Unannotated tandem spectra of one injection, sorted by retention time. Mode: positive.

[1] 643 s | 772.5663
59.050 -- 4
83.011 -- 3
151.073 -- 4
175.076 -- 4
192.034 -- 3
197.863 -- 3
207.135 -- 5
221.081 -- 7
267.086 -- 3
279.157 -- 5
285.096 -- 5
335.218 -- 62
341.161 -- 3
391.281 -- 59
391.474 -- 3
407.238 -- 3
414.851 -- 3
457.557 -- 3
519.364 -- 17
524.773 -- 3
549.930 -- 4
772.566 -- 100

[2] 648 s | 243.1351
53.039 -- 3
56.050 -- 3
81.045 -- 4
84.952 -- 3
90.085 -- 3
93.045 -- 3
95.061 -- 4
119.060 -- 4
120.056 -- 19
122.071 -- 4
134.071 -- 5
144.055 -- 3
148.088 -- 3
149.082 -- 4
161.082 -- 100
175.098 -- 6
179.093 -- 16
188.093 -- 4
201.114 -- 5
202.109 -- 58
220.119 -- 36
243.139 -- 49

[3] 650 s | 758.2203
73.047 -- 45
91.058 -- 99
114.073 -- 37
149.045 -- 28
167.055 -- 47
190.071 -- 11
221.084 -- 9
225.042 -- 33
227.022 -- 10
239.094 -- 26
266.998 -- 14
268.978 -- 3
281.051 -- 13
283.029 -- 21
285.010 -- 17
299.061 -- 100
344.977 -- 17
355.068 -- 16
359.027 -- 36
415.036 -- 15
429.086 -- 21
503.107 -- 12

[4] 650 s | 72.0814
53.039 -- 1
54.035 -- 1
55.019 -- 6
55.055 -- 31
56.050 -- 2
57.058 -- 11
70.066 -- 1
72.081 -- 100

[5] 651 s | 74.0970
56.050 -- 41
57.034 -- 4
57.070 -- 2
58.066 -- 2
59.074 -- 2
74.097 -- 100

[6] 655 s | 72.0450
53.039 -- 4
54.035 -- 3
55.019 -- 18
55.055 -- 100
56.050 -- 7
57.058 -- 37
69.635 -- 4
70.066 -- 4
72.045 -- 44

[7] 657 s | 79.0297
52.019 -- 100
63.998 -- 3
66.034 -- 3
79.030 -- 15

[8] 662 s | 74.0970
56.050 -- 37
57.034 -- 3
57.071 -- 2
58.066 -- 1
59.074 -- 1
74.097 -- 100

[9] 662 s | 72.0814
53.039 -- 1
54.035 -- 1
55.019 -- 7
55.055 -- 29
56.050 -- 2
57.058 -- 11
70.066 -- 1
72.081 -- 100

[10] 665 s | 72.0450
53.039 -- 4
54.035 -- 4
55.019 -- 26
55.055 -- 100
56.050 -- 5
57.058 -- 38
70.066 -- 4
72.045 -- 62

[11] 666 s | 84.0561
56.050 -- 68
57.054 -- 100
67.030 -- 5
67.055 -- 4
84.056 -- 93

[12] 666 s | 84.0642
56.050 -- 68
57.054 -- 100
67.030 -- 6
67.055 -- 6
84.064 -- 90

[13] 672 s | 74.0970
56.050 -- 38
57.034 -- 2
57.071 -- 2
58.066 -- 2
59.074 -- 1
74.097 -- 100

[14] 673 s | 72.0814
53.039 -- 1
54.034 -- 1
55.019 -- 6
55.055 -- 31
56.050 -- 2
57.058 -- 11
70.066 -- 1
72.081 -- 100

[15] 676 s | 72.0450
53.039 -- 5
54.035 -- 3
55.019 -- 25
55.055 -- 100
56.050 -- 6
57.058 -- 39
70.066 -- 4
72.045 -- 46

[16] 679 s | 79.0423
52.019 -- 100
63.998 -- 4
66.034 -- 3
79.042 -- 18

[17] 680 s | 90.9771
71.013 -- 100
88.110 -- 24

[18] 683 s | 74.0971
56.050 -- 30
57.034 -- 2
57.071 -- 2
58.066 -- 1
59.074 -- 1
74.097 -- 100

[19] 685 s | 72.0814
53.039 -- 1
54.035 -- 1
55.019 -- 7
55.055 -- 30
56.050 -- 2
57.058 -- 11
70.066 -- 2
72.081 -- 100

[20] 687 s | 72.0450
53.039 -- 4
54.035 -- 2
55.019 -- 22
55.055 -- 100
56.050 -- 8
57.058 -- 36
70.066 -- 4
72.045 -- 47

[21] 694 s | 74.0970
56.050 -- 35
57.034 -- 3
57.071 -- 2
58.066 -- 2
59.074 -- 1
74.097 -- 100

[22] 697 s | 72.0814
53.039 -- 1
54.035 -- 1
55.019 -- 7
55.055 -- 32
56.050 -- 2
57.058 -- 11
70.066 -- 2
72.081 -- 100

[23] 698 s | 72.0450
53.039 -- 3
54.034 -- 2
55.019 -- 27
55.055 -- 100
56.050 -- 6
57.058 -- 41
70.066 -- 6
72.045 -- 46

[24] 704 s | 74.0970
56.050 -- 33
57.034 -- 3
57.071 -- 2
58.066 -- 2
59.074 -- 1
74.097 -- 100

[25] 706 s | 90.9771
65.039 -- 35
71.058 -- 100
73.085 -- 23

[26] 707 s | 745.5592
64.960 -- 1
73.047 -- 2
91.058 -- 3
167.055 -- 3
239.093 -- 1
299.059 -- 2
400.154 -- 1
409.181 -- 14
418.993 -- 2
490.056 -- 2
501.151 -- 1
504.614 -- 2
511.452 -- 2
521.307 -- 18
611.830 -- 2
633.436 -- 10
745.555 -- 100

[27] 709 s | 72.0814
53.039 -- 1
54.035 -- 1
55.019 -- 8
55.055 -- 29
56.050 -- 2
57.058 -- 10
70.066 -- 1
72.081 -- 100

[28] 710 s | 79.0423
52.019 -- 100
53.003 -- 2
63.998 -- 2
66.034 -- 3
79.042 -- 20

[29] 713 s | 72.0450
53.039 -- 4
54.035 -- 3
55.019 -- 25
55.055 -- 100
56.050 -- 7
57.058 -- 40
70.066 -- 5
72.045 -- 51

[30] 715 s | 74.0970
56.050 -- 35
57.034 -- 2
57.071 -- 1
58.066 -- 1
59.074 -- 1
74.097 -- 100

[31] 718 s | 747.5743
55.050 -- 1
70.894 -- 3
85.076 -- 6
235.146 -- 1
393.187 -- 1
411.198 -- 6
523.320 -- 12
635.445 -- 11
747.572 -- 100

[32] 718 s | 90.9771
65.040 -- 63
73.048 -- 45
73.085 -- 100

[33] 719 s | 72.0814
53.039 -- 2
54.035 -- 1
55.019 -- 5
55.055 -- 28
56.050 -- 2
57.058 -- 11
70.066 -- 1
72.081 -- 100

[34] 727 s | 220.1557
96.897 -- 28
114.907 -- 4
118.967 -- 9
120.965 -- 3
137.923 -- 57
155.933 -- 100
173.944 -- 7
178.949 -- 54

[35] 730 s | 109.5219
72.938 -- 5
77.999 -- 15
86.007 -- 4
87.004 -- 100
90.948 -- 2
96.010 -- 11

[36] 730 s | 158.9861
55.935 -- 5
56.965 -- 4
76.929 -- 5
76.933 -- 32
82.014 -- 5
84.960 -- 100
86.993 -- 5
94.944 -- 9
100.025 -- 12
102.971 -- 16
105.004 -- 5
110.009 -- 11
117.960 -- 54
125.986 -- 11
128.019 -- 55
129.020 -- 4
135.970 -- 12
136.008 -- 9
143.997 -- 7
146.030 -- 6
151.035 -- 19
158.986 -- 12

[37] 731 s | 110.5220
72.938 -- 6
77.999 -- 14
87.004 -- 100
88.005 -- 25
90.948 -- 3
96.010 -- 10
97.010 -- 12
99.014 -- 3

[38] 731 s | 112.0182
88.005 -- 6
89.002 -- 100
98.008 -- 52
101.012 -- 2
107.013 -- 3
112.018 -- 7

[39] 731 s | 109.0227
70.942 -- 5
74.998 -- 4
77.002 -- 14
86.007 -- 100
88.953 -- 3
95.012 -- 10
98.014 -- 8
109.023 -- 5

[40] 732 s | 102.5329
56.965 -- 100
70.013 -- 13
79.018 -- 46
88.024 -- 23

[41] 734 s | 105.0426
60.958 -- 100
63.929 -- 4
64.016 -- 5
79.055 -- 4
81.015 -- 21
90.020 -- 7
95.050 -- 6
101.045 -- 3
103.054 -- 5
105.045 -- 5

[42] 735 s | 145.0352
62.930 -- 41
103.956 -- 15
121.966 -- 100
122.019 -- 25
145.035 -- 3

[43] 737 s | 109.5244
72.938 -- 4
77.999 -- 13
86.007 -- 3
87.004 -- 100
90.948 -- 2
96.010 -- 15

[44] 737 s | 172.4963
71.930 -- 2
72.938 -- 2
78.997 -- 3
80.993 -- 5
88.953 -- 8
89.940 -- 4
90.904 -- 30
97.008 -- 4
99.004 -- 31
104.009 -- 5
107.951 -- 4
108.914 -- 2
113.964 -- 3
122.019 -- 100
125.961 -- 3
130.966 -- 8
131.930 -- 20
132.004 -- 36
145.035 -- 15
148.977 -- 8
149.940 -- 32
150.014 -- 92

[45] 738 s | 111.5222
56.966 -- 7
70.942 -- 7
77.013 -- 7
88.005 -- 100
89.002 -- 56
97.010 -- 46
98.008 -- 36

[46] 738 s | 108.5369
70.942 -- 4
77.002 -- 12
85.007 -- 3
86.007 -- 100
95.012 -- 9

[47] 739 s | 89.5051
54.039 -- 5
62.990 -- 5
72.081 -- 100
72.938 -- 10
87.004 -- 33

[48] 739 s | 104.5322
58.066 -- 7
60.081 -- 4
60.958 -- 100
72.009 -- 11
81.015 -- 39
86.097 -- 5
90.020 -- 19
93.024 -- 2
97.008 -- 3

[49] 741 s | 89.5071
72.045 -- 7
72.081 -- 100
72.938 -- 15
87.005 -- 23

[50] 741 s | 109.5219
72.937 -- 4
77.999 -- 11
86.007 -- 4
87.004 -- 100
96.010 -- 12

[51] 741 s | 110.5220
72.938 -- 7
77.999 -- 13
87.004 -- 100
88.005 -- 16
90.948 -- 3
96.010 -- 11
97.010 -- 8
99.014 -- 2

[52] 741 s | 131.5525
60.987 -- 3
78.997 -- 6
80.993 -- 5
86.097 -- 22
97.008 -- 12
99.004 -- 50
104.009 -- 4
120.024 -- 2
122.019 -- 100

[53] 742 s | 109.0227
56.965 -- 2
70.942 -- 4
71.941 -- 2
74.998 -- 3
77.002 -- 14
86.007 -- 100
88.953 -- 4
95.012 -- 13
98.014 -- 4
109.022 -- 3

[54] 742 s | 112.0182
56.966 -- 6
61.040 -- 2
70.942 -- 12
71.106 -- 3
77.013 -- 10
88.005 -- 6
88.024 -- 3
89.002 -- 100
97.010 -- 3
98.008 -- 64
107.013 -- 5

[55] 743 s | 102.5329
56.965 -- 100
70.013 -- 13
79.018 -- 47
88.023 -- 25

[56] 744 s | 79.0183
61.011 -- 19
62.019 -- 5
63.998 -- 58
64.996 -- 3
79.022 -- 100

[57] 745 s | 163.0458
80.945 -- 7
84.960 -- 4
98.956 -- 2
116.966 -- 10
122.019 -- 7
138.034 -- 6
139.982 -- 21
140.030 -- 100
163.046 -- 51

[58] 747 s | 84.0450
55.055 -- 1
56.050 -- 24
57.071 -- 1
67.055 -- 1
84.045 -- 100

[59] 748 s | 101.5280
56.965 -- 100
70.013 -- 22
79.018 -- 57
88.024 -- 13

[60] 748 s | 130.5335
60.987 -- 4
68.953 -- 4
71.930 -- 10
72.938 -- 4
74.024 -- 5
78.998 -- 18
84.045 -- 17
84.081 -- 3
88.953 -- 12
89.940 -- 7
97.008 -- 100
102.013 -- 4
106.963 -- 3
107.951 -- 12
120.024 -- 34
125.003 -- 2
125.961 -- 11

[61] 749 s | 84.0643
56.050 -- 100
67.055 -- 7
71.025 -- 3

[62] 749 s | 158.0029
60.987 -- 2
78.998 -- 26
97.008 -- 64
106.992 -- 61
112.112 -- 5
120.024 -- 5
125.002 -- 100
130.008 -- 7
148.018 -- 9
158.003 -- 3

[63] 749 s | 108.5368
56.966 -- 4
67.055 -- 6
70.942 -- 3
77.002 -- 12
80.050 -- 2
81.070 -- 3
86.007 -- 100
88.953 -- 2
95.012 -- 12

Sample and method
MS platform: Q Exactive Plus
Sample: extract: methanol/dichloromethane/ethyl acetate/acetonitrile 1:1:1:1; setting: city: Limerick; state: PA; method: C18 reverse phase, positive mode, Q Exactive Plus; material: backyard soil
Study: Universtiy of Oklahoma USA soils 2019
Repository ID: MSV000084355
